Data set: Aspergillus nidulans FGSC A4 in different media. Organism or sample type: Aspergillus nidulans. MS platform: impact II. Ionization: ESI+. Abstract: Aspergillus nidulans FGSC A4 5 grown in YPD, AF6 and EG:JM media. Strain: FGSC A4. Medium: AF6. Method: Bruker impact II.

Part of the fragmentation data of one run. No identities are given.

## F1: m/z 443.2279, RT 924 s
mz,intensity
149.9367,271
198.0284,236
211.1416,251
212.0475,182
226.0605,204
240.0790,532
241.0819,231
254.0935,278
262.8510,204
266.1653,209
268.1095,337
269.8549,187
309.1698,199
310.1588,999
311.1597,521
318.7948,204
328.7729,271
328.8426,207
338.1912,217
339.1944,251
346.1807,202
348.7885,236
380.7429,202
387.1645,214
399.1953,199
403.0930,185
423.1829,204
424.1848,283

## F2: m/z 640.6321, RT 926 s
mz,intensity
115.0871,101
119.0302,257
127.0870,163
133.0449,296
149.0418,204
157.1360,124
173.0742,78
185.1662,220
199.1847,113
211.1403,251
241.2292,105
242.2347,79
249.2570,97
255.2481,173
259.2414,149
283.8583,79
297.1136,83
311.3101,949
312.3137,149
323.8901,82
329.3221,999
330.3266,136
371.3133,82
374.8669,84
605.4352,148
606.4337,83
607.4348,84
640.6309,85

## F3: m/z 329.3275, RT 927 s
mz,intensity
174.9885,380
176.9844,256
183.0968,536
208.9415,202
226.9513,188
243.8032,330
244.7919,398
246.8580,681
247.7984,296
248.8536,280
262.8055,202
263.8110,226
266.8658,228
267.2655,334
269.9105,206
270.2765,190
270.8868,398
272.8784,404
282.2774,366
285.2786,999
285.8218,518
286.2810,280
286.8303,268
309.2367,210
311.3093,336
313.2741,272
326.2925,294
327.1752,194

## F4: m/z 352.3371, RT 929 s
mz,intensity
126.9424,415
127.0879,591
129.0858,528
154.0024,390
155.0003,521
155.1014,408
159.0364,377
165.8963,452
168.8626,452
172.8556,383
173.8566,377
184.9843,440
190.8692,509
200.8615,899
201.8588,452
202.0810,383
204.1725,390
204.9243,478
214.8701,521
227.1967,999
233.9587,396
268.1201,396
270.8611,471
272.7953,559
280.1322,478
289.8064,421
311.1642,421
314.1981,434

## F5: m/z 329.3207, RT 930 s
mz,intensity
174.9870,314
183.0966,438
226.8680,149
243.8788,152
244.7949,316
244.8635,154
245.8044,148
246.8582,438
247.2396,193
248.8552,182
250.9957,217
254.8655,141
257.2449,157
264.8694,198
266.8669,171
270.2761,284
270.8872,157
272.8807,193
273.8759,149
282.2751,237
285.2787,999
285.8213,375
286.2828,204
288.8040,174
288.8985,209
290.8565,234
311.3111,229
313.2716,259

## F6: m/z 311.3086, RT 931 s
mz,intensity
126.9518,251
128.8682,265
131.9225,403
137.9098,276
142.0906,233
155.0275,276
164.8274,225
165.9434,338
168.8630,251
172.8571,258
173.8711,251
183.9557,225
185.8888,578
186.8746,429
191.8544,349
195.9434,222
202.8603,345
209.8660,454
210.8721,236
212.8691,323
213.8615,269
213.8964,236
220.1756,214
222.8644,410
224.8312,345
227.8794,360
235.8609,211
256.2611,999

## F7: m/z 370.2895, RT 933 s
mz,intensity
113.9588,449
141.9641,298
143.9429,316
155.9821,440
160.9835,335
165.9415,371
169.0133,293
172.8549,472
172.9509,284
179.8768,270
183.9149,284
188.0110,284
192.9569,999
202.0365,280
210.0052,339
213.9762,289
223.1278,280
227.9796,390
233.8533,284
238.9177,321
253.8377,312
253.9947,912
267.0021,376
274.7693,316
274.8771,353
280.0692,298
302.1353,298
368.3860,513

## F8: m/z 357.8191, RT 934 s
mz,intensity
129.0854,440
163.0707,389
227.1227,513
234.8595,352
235.9619,322
240.8217,310
243.8893,276
252.8698,370
262.8672,367
265.8574,298
270.8850,279
275.8873,999
279.0313,267
291.0485,446
291.8115,298
296.7854,289
296.8567,289
301.8320,310
310.8621,304
311.8640,392
312.3134,474
313.3126,768
314.3173,352
325.2919,264
330.3247,413
331.3218,565
332.3234,355
354.3420,714

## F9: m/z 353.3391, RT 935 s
mz,intensity
127.0882,507
131.1000,347
143.1197,379
144.8612,331
154.0671,315
156.1060,326
172.8583,390
190.8675,764
194.9340,337
200.8629,353
201.9053,390
203.9579,320
208.9626,347
220.9751,315
222.9135,326
224.8562,331
225.1968,358
226.8132,369
227.1981,999
230.9912,342
231.1462,358
235.8452,315
238.9159,320
244.8358,406
287.2736,315
295.1916,369
310.3030,337
336.1962,443

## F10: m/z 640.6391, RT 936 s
mz,intensity
149.0394,28
214.0269,23
282.8771,24
311.3113,115
312.3107,35
329.3229,128
330.3269,41
371.3168,55
372.3151,46
405.3235,57
502.5875,22
507.3212,92
508.3235,44
511.8838,27
549.8970,28
552.6375,28
556.6802,25
563.9937,37
565.6969,23
591.9767,23
594.6558,25
605.4289,199
606.4343,99
607.4330,36
614.4668,22
618.1523,25
623.4379,41
640.6354,999

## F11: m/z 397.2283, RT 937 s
mz,intensity
141.9527,577
169.9995,377
184.0135,285
195.1180,320
196.1241,285
207.9793,199
212.0457,280
226.0633,425
240.0764,636
254.0927,228
256.2586,209
266.1649,266
273.8911,214
283.9001,230
295.1583,214
310.1587,999
311.1642,432
313.0234,344
313.1652,610
317.8756,233
318.7884,228
320.7816,206
329.9492,233
335.1916,551
341.8404,230
351.1831,225
352.9629,202
356.0670,209

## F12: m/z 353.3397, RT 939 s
mz,intensity
127.0887,76
171.1519,60
185.1671,34
199.1839,31
213.2001,40
217.1943,36
227.2168,43
231.2112,46
241.2318,58
259.2433,62
309.2964,63
311.3113,820
312.3140,201
329.3225,999
330.3253,236
331.3245,45
353.3423,127

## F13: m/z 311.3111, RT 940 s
mz,intensity
130.0796,338
159.1109,490
164.8676,519
165.8679,400
165.9441,328
167.1008,319
168.0056,395
168.8636,619
173.9111,328
180.9296,276
189.0113,290
195.9549,409
199.9370,276
202.8696,390
203.8109,338
203.9004,490
207.0679,285
211.0830,319
213.8979,352
216.9427,304
217.8080,295
219.9791,300
227.9017,281
233.8389,419
237.8755,428
253.8719,309
254.8651,285
256.2612,999

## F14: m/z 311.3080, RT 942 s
mz,intensity
137.0907,356
150.1312,239
160.9847,222
164.9005,275
168.8630,595
171.9998,235
174.8924,218
175.9153,239
185.8890,699
192.0115,376
192.1384,299
193.1165,356
195.1018,239
196.8525,230
196.9114,226
206.8383,251
217.1913,222
218.8408,226
224.8318,255
225.8035,412
227.1041,247
234.8571,307
238.8764,271
254.8638,360
256.2608,999
258.1219,226
270.9124,222
276.8661,311

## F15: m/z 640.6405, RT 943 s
mz,intensity
311.3109,280
312.3115,66
329.3214,240
330.3257,68
335.1902,44
371.3171,57
387.3086,48
403.3398,32
405.3192,69
440.6653,31
507.3199,136
508.3230,46
509.3165,43
511.0766,28
524.8268,26
525.3416,26
536.0942,27
540.6173,48
553.7468,28
563.0369,26
589.2738,28
596.1415,36
598.2138,28
603.7098,27
605.4271,181
606.4316,114
624.4429,29
640.6342,999

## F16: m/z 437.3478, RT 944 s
mz,intensity
184.0130,70
212.0455,76
240.0761,152
254.0922,168
266.1660,90
268.1090,107
307.1918,58
310.1576,999
311.1615,238
338.1888,163
356.1626,174
356.1991,434
357.2038,79
372.2175,57
374.1754,97
374.2138,54
392.1840,135
392.2232,127
396.2703,64
397.1911,585
397.2273,302
398.1948,108
398.2311,111
403.8228,64
415.2010,258
415.2393,146
416.2079,81
416.2402,105

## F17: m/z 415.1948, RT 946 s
mz,intensity
127.1473,217
213.0482,168
242.9811,270
271.0200,197
271.1521,999
283.9092,172
292.8366,236
295.8841,214
296.1299,170
301.9522,190
309.1722,181
310.1564,345
311.1596,431
334.8687,225
335.8250,232
336.7980,172
338.1894,203
348.8128,168
356.1986,358
370.1977,197
371.1960,236
371.8410,179
372.1754,203
373.1940,197
375.7857,203
389.8886,170
397.2921,331
413.2647,316

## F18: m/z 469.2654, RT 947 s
mz,intensity
158.0745,70
211.1392,157
212.0484,77
215.9738,93
226.0608,141
228.2284,75
241.0807,70
254.0943,164
268.1092,78
282.1253,73
294.1970,197
310.1556,258
335.8280,88
338.1889,999
339.1908,126
340.2032,112
370.8224,70
384.1930,173
385.2001,97
410.0784,73
413.8057,143
421.8314,74
425.2237,107
427.7201,94
430.1107,75
430.2374,92
443.2343,74
452.8438,79

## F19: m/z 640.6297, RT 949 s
mz,intensity
211.1381,21
257.0517,29
267.9333,23
309.2926,20
311.3122,170
312.3144,33
329.3202,128
330.3238,60
331.3192,31
371.3149,64
387.3099,37
405.3219,45
420.7712,20
491.1105,22
507.3180,124
508.3251,43
511.7450,21
525.3275,24
542.0901,22
542.5963,22
547.9287,24
553.8910,21
590.9125,20
605.4323,97
606.4304,101
607.4377,40
608.4312,23
640.6345,999

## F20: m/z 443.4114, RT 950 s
mz,intensity
184.0137,293
211.1402,265
229.9260,374
253.9319,247
278.8753,282
281.8647,258
282.1270,339
297.1693,247
307.1581,258
310.1574,999
311.1597,307
312.1715,328
329.0360,293
331.8141,381
336.1736,441
337.1761,254
338.1871,314
346.8324,268
349.8434,251
359.9552,360
364.1938,258
373.1981,268
381.8401,286
387.1641,293
399.2007,286
402.2175,360
405.1749,272
443.4095,526

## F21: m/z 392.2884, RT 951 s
mz,intensity
149.0184,999
150.0221,140
167.0294,255
169.9994,58
195.1196,170
211.1413,128
223.0612,65
230.9228,64
251.0596,61
266.1662,110
294.8575,65
296.7833,76
304.8525,76
310.1576,307
311.1670,304
311.9069,74
312.1661,109
313.1661,184
329.1797,83
336.1775,66
348.8267,75
349.1898,64
351.2003,73
352.8373,59
352.9626,59
353.1998,63
356.0644,82
377.3222,65

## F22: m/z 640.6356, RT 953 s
mz,intensity
119.0284,549
129.1045,150
133.0445,588
143.1198,124
149.0406,182
171.1525,160
178.9965,104
199.0658,105
199.1811,141
213.2035,139
231.2125,112
245.2267,158
259.2423,133
277.1065,135
309.2952,170
310.1588,107
311.3122,999
312.3143,195
329.3218,681
330.3229,191
371.3147,184
372.2449,107
406.8451,110
448.7651,105
507.3169,206
605.4293,160
606.4297,110
607.4286,130

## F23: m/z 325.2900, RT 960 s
mz,intensity
118.0826,189
162.8282,347
164.9796,189
175.8573,213
180.8381,364
182.9112,199
184.0125,233
190.8688,779
190.8958,244
194.9343,199
195.8243,309
199.8564,189
201.0427,275
208.8418,223
209.8262,275
211.1441,501
211.8381,213
215.8428,220
224.1250,203
227.8851,244
228.8642,189
238.7994,196
246.8605,227
261.8470,196
275.8500,230
279.0912,999
280.0928,333
300.1429,220

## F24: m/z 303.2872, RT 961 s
mz,intensity
115.0313,269
118.0864,250
128.8667,601
135.1110,348
143.8767,223
151.9195,428
152.8981,363
157.0129,223
169.0254,231
172.8568,496
173.8652,318
176.9268,454
180.8624,250
184.8584,254
185.9803,220
188.9232,220
189.8595,348
190.8684,261
194.9370,291
200.8641,412
204.9327,999
208.8782,299
208.9426,310
227.8668,261
235.8684,428
237.9010,223
240.8441,261
242.2443,500

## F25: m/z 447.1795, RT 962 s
mz,intensity
141.1081,341
149.0185,999
170.9340,403
172.8592,331
182.9903,403
198.0316,624
210.8302,312
212.0475,365
226.0648,288
226.9958,389
232.9253,317
238.9958,283
250.8448,327
253.0862,307
253.9916,408
268.8737,432
283.2768,298
291.0347,283
294.0259,283
296.0033,293
301.1333,355
316.1117,336
331.0676,418
345.7390,283
347.7972,312
349.8518,303
361.9958,293
363.7916,303

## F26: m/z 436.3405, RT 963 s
mz,intensity
226.0618,172
240.0801,93
254.0923,104
268.1102,166
282.1259,93
307.1945,84
310.1581,999
311.1612,178
328.1704,103
336.1931,107
338.1899,472
339.1930,133
356.1671,222
356.2007,414
357.1653,95
357.2038,89
374.1754,163
392.1845,153
392.2226,251
397.1918,782
397.2224,234
398.1944,214
398.2299,134
402.2057,98
415.2022,720
415.2370,255
416.2061,126
416.2429,176

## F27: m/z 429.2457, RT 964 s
mz,intensity
169.9988,144
184.0146,219
191.9606,159
198.0273,137
205.9748,130
266.1691,194
278.8319,97
282.2787,291
302.8186,103
304.8394,97
310.1586,999
311.1635,183
328.1705,107
332.0261,133
338.1864,209
343.9011,101
346.1320,123
346.1575,262
369.1949,155
371.7877,108
387.1602,441
389.1594,148
390.8758,170
394.9429,100
405.1716,240
405.2173,122
406.1799,170
407.1703,159

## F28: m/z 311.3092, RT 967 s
mz,intensity
162.8264,188
179.1382,256
181.1297,171
187.1083,166
207.9167,173
208.0956,276
208.9882,168
211.9737,213
213.9656,158
217.9119,171
221.9481,166
224.8286,218
228.9648,163
232.7671,221
243.8746,178
243.9266,171
247.0450,188
254.8661,756
256.2612,999
257.2498,168
268.9102,161
272.8812,186
279.2282,306
286.9203,198
290.8895,188
295.2304,183
305.1672,166
309.0887,221

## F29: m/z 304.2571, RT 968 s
mz,intensity
129.1052,192
130.0653,189
162.9840,326
166.9811,200
168.9178,280
172.8572,999
173.9931,226
174.8711,255
176.9248,598
187.8678,292
188.8983,215
190.8677,641
191.0698,195
200.8643,378
208.8802,232
212.9470,283
217.8586,687
217.9530,332
218.8645,238
227.1978,407
235.8669,375
242.9813,266
244.8790,232
245.0437,212
245.9649,346
254.8668,258
284.2940,747
291.0638,198

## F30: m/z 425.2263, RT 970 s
mz,intensity
141.9535,141
184.0143,277
239.1465,271
240.0776,148
254.0938,157
282.2766,360
294.2016,148
310.1559,999
311.1601,263
336.1718,130
338.1895,707
339.1943,143
340.2019,198
341.1977,483
346.1343,209
347.1334,136
358.8141,182
364.8345,188
377.3240,135
377.9478,154
383.1708,161
387.1632,289
388.1636,178
388.2098,135
388.7279,161
391.0437,144
405.1749,336
406.1786,243

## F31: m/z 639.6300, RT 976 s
mz,intensity
119.0291,437
127.0882,125
133.0450,439
149.0385,337
171.1516,264
175.1450,210
213.2025,140
217.1916,170
282.2648,125
291.1266,136
295.2802,164
301.2890,147
305.9421,138
307.1161,155
309.2949,197
311.3107,811
312.3135,289
329.3233,999
330.3297,140
331.2982,214
332.3240,177
358.9573,136
371.3164,232
387.3115,221
422.8658,144
445.0600,147
507.3184,258
605.4303,238

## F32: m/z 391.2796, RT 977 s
mz,intensity
129.0496,104
149.0182,999
150.0211,68
155.9809,49
167.9370,51
170.9899,112
183.0125,46
187.0016,45
191.1011,45
195.1164,66
213.0352,50
224.8259,54
226.0285,53
226.8314,49
230.8643,76
238.8771,51
244.7948,53
245.0077,57
257.8877,48
265.0843,47
265.9582,69
267.0806,79
269.0934,76
295.1909,57
309.1501,76
311.1651,180
327.1411,51
330.7102,48

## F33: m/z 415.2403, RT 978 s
mz,intensity
198.0313,215
209.1129,212
240.0798,193
255.0996,217
271.1517,999
272.1514,255
282.1273,187
283.9401,190
285.1457,215
299.9527,190
308.1384,388
310.1572,182
314.8631,209
323.9497,198
335.3110,190
335.8862,337
337.1825,195
337.8104,277
338.1916,217
341.2312,182
356.1974,225
366.9107,255
375.1764,255
389.2100,182
391.2013,263
396.2245,195
397.2921,358
398.3029,185

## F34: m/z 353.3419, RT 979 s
mz,intensity
113.0733,443
127.0871,404
154.0678,443
159.8653,390
171.1511,596
172.8605,397
173.9502,476
190.8680,999
191.8560,503
198.0250,404
203.8550,490
206.8465,410
206.8772,397
211.1395,886
215.0477,522
217.8768,457
224.9786,661
226.8611,384
227.1964,728
239.2159,476
246.9973,404
254.8647,509
256.2592,410
263.8388,457
267.0755,390
280.1292,503
281.1360,457
336.1954,423

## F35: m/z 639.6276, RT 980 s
mz,intensity
127.0884,11
199.1835,13
311.3102,75
312.3152,45
329.3220,99
330.3248,30
338.1860,24
371.3153,22
372.3161,21
383.7501,20
385.3294,23
387.3071,13
405.3207,29
428.1966,12
458.8617,13
477.7555,13
507.3204,59
508.3206,28
515.1663,15
526.6776,12
527.3294,16
548.8114,12
567.7405,14
591.8182,12
598.0604,12
605.4285,83
606.4330,44
639.6315,999

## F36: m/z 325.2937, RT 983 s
mz,intensity
139.8607,270
143.9486,240
158.9999,207
162.1083,270
162.8283,781
162.8708,218
167.9109,274
172.1104,207
178.9151,237
183.9765,222
189.8598,210
191.9280,218
198.8511,203
200.0542,237
201.0421,312
206.8302,240
207.8271,229
209.1468,240
219.0332,240
225.8403,225
237.8746,312
244.9421,207
245.8786,203
247.8422,237
260.9938,218
279.0907,999
281.2615,203
322.1398,237

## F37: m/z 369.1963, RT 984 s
mz,intensity
129.0482,330
173.0806,165
212.0448,323
214.8971,175
227.1245,999
228.1276,403
240.0786,542
241.1791,229
253.9950,605
254.0946,280
255.0001,258
257.9503,170
264.0747,209
275.9967,165
278.8863,168
283.0421,165
307.8851,195
310.0571,238
310.1585,314
311.1569,289
322.8099,231
326.0719,170
328.8423,202
328.8530,224
329.8177,173
330.0426,182
335.1901,190
353.3383,289

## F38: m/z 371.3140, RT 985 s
mz,intensity
129.0505,381
162.9864,492
165.0851,999
184.0139,739
188.0096,335
196.9380,339
212.0452,929
215.9728,335
216.0173,321
226.0628,530
227.1234,525
233.2269,307
238.8260,414
242.0178,386
242.0560,325
253.9933,553
258.9562,311
261.0155,520
266.8646,349
279.0290,404
282.0697,441
291.2315,423
312.3223,423
328.8818,335
341.3041,386
363.7922,307
368.3879,474
369.3905,316

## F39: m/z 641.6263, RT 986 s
mz,intensity
311.3110,109
312.3115,40
329.3234,192
371.3135,33
507.3179,54
508.3224,39
605.4318,78
606.4344,59
639.6315,999
641.6331,237

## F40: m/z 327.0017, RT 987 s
mz,intensity
161.1292,154
174.9879,423
176.9830,297
183.0975,333
212.9862,164
242.7958,500
243.8036,219
249.7958,201
252.9951,200
254.9986,137
260.8087,195
263.2333,198
265.2480,178
267.2671,244
270.2763,246
279.0911,862
282.2783,225
283.8243,292
284.8316,188
285.2772,999
286.2788,149
286.8259,198
288.8969,186
303.2861,176
310.1284,152
311.3126,191
313.2733,232
325.2910,898

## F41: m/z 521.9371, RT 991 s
mz,intensity
185.9183,301
211.1404,673
262.9940,326
265.0863,311
390.7555,367
397.0948,326
397.2308,357
408.1317,398
408.5036,326
425.1440,321
435.9708,377
440.7559,336
444.7998,423
447.7952,326
449.0870,341
449.7962,311
453.6925,500
462.7830,362
465.2870,306
465.7727,433
468.8963,347
479.8473,408
484.0352,392
504.9185,306
505.0717,367
507.3228,999
508.3223,759
519.2627,321

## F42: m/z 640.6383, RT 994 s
mz,intensity
194.1100,22
264.1165,21
311.3127,185
312.3147,37
322.8157,22
329.3223,213
330.3241,87
371.3142,64
387.3123,33
403.3415,25
405.3206,28
482.2652,21
490.7907,24
507.3191,126
508.3220,51
525.3272,23
542.0998,21
579.9963,26
598.9691,27
602.9926,24
604.8303,21
605.4269,214
606.4283,118
607.4269,65
608.4292,56
609.4114,21
623.4493,23
640.6337,999

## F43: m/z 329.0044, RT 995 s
mz,intensity
174.9863,476
183.0982,408
198.0284,317
207.9992,254
227.1961,258
244.7938,174
246.8595,297
249.2538,186
250.9988,194
255.8668,210
270.2757,230
272.8770,363
282.2790,256
283.2809,186
285.2765,999
286.2826,260
286.8297,176
293.2091,194
293.8285,204
303.2834,182
303.8276,194
306.8137,274
310.8688,192
311.3096,333
313.2701,240
325.2920,517
326.2906,390
327.2920,198

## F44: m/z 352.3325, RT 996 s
mz,intensity
114.0737,271
125.9942,306
127.0874,446
131.9249,281
145.0449,276
149.9818,276
153.1572,306
169.0117,276
170.8611,271
171.1502,548
181.9367,281
183.9744,354
196.0147,335
208.8341,354
215.8095,325
216.7959,271
225.9983,276
227.1963,960
231.2123,315
234.8645,383
237.8670,281
245.8568,267
248.9832,281
252.0214,276
254.2472,291
293.8650,344
318.8424,276
336.1959,999

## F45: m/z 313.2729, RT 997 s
mz,intensity
155.9600,139
156.8837,147
158.9689,226
162.9837,166
164.9386,142
165.8660,221
165.9646,139
168.8653,142
176.1457,166
181.9962,168
183.9678,189
191.1032,168
195.8268,163
197.0432,263
198.8525,176
202.8933,152
212.8778,179
213.8947,187
220.9723,150
225.8042,166
227.8837,176
233.8561,187
235.9511,145
250.8986,263
254.2434,160
256.2607,999
257.2654,171
274.8987,166

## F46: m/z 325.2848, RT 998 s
mz,intensity
128.9580,132
145.9607,132
162.8272,160
167.9114,217
171.8475,137
172.8580,219
172.9446,184
179.9930,153
180.8644,144
182.9328,155
184.8578,134
190.0103,139
190.9322,261
194.8667,141
198.8438,132
200.8631,163
201.0415,337
207.0075,158
208.9763,137
209.8255,181
213.9992,139
216.9590,174
235.8368,151
238.8828,151
260.8062,189
271.9476,134
279.0918,999
280.0930,292

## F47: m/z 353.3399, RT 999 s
mz,intensity
125.1284,227
139.0899,209
139.1190,202
140.0911,234
155.1008,617
168.9884,314
171.0064,292
171.9851,238
172.8574,794
184.8542,220
185.9444,220
200.8676,270
206.9873,202
211.1395,289
214.2009,216
217.8678,325
223.8508,206
227.1979,999
239.2156,411
243.8422,227
243.9713,202
246.8059,213
251.8449,209
254.8770,274
257.8446,209
270.7858,220
280.1294,440
337.1931,209

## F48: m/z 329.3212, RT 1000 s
mz,intensity
163.1435,403
174.9874,386
187.9705,524
195.8282,353
208.9398,696
215.1165,370
225.0575,370
233.8247,392
238.0254,353
239.8301,359
241.9842,370
244.7933,878
245.8008,386
246.8573,861
247.8018,441
250.8696,447
254.8634,519
262.8018,464
268.8371,430
270.2761,999
282.2753,558
284.8334,629
285.2761,866
285.8505,502
305.1749,392
322.9195,386
325.2891,524
326.2918,491

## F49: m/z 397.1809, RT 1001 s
mz,intensity
141.9526,339
169.9976,421
184.0106,403
195.1199,618
198.0296,397
211.1400,245
212.0472,442
226.0623,430
231.1307,254
240.0764,633
255.0975,263
268.1094,460
310.1575,999
311.1637,633
312.1671,315
313.1684,421
318.8001,397
319.1712,348
323.8119,270
330.1804,260
335.1899,575
336.1701,327
356.1000,263
357.0706,306
359.1731,254
361.9550,266
372.2036,281
374.2052,288

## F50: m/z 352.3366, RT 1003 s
mz,intensity
127.0886,410
142.1019,445
145.0147,404
154.9992,438
155.1015,588
165.0974,465
172.8559,568
173.9650,671
179.1035,472
185.9470,404
190.8653,397
192.8642,404
206.9754,417
208.9951,520
213.7894,390
215.0348,424
223.0606,417
223.1260,465
225.8873,410
227.1957,999
228.2006,637
233.8403,595
252.1330,540
252.9656,404
271.8551,500
280.1336,951
284.2906,431
321.2186,417

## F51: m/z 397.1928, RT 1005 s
mz,intensity
141.9529,751
165.0874,300
169.9969,227
171.0009,239
195.1193,328
212.0453,294
224.1238,262
226.0620,613
253.9947,282
254.0946,227
256.2596,297
266.1646,371
268.1112,227
269.8866,227
294.8768,297
305.8424,271
308.1632,302
308.8676,233
310.1572,999
311.1628,610
313.1661,328
329.1740,314
335.1858,233
337.1770,236
348.8864,282
353.0558,245
354.1742,230
393.2962,348
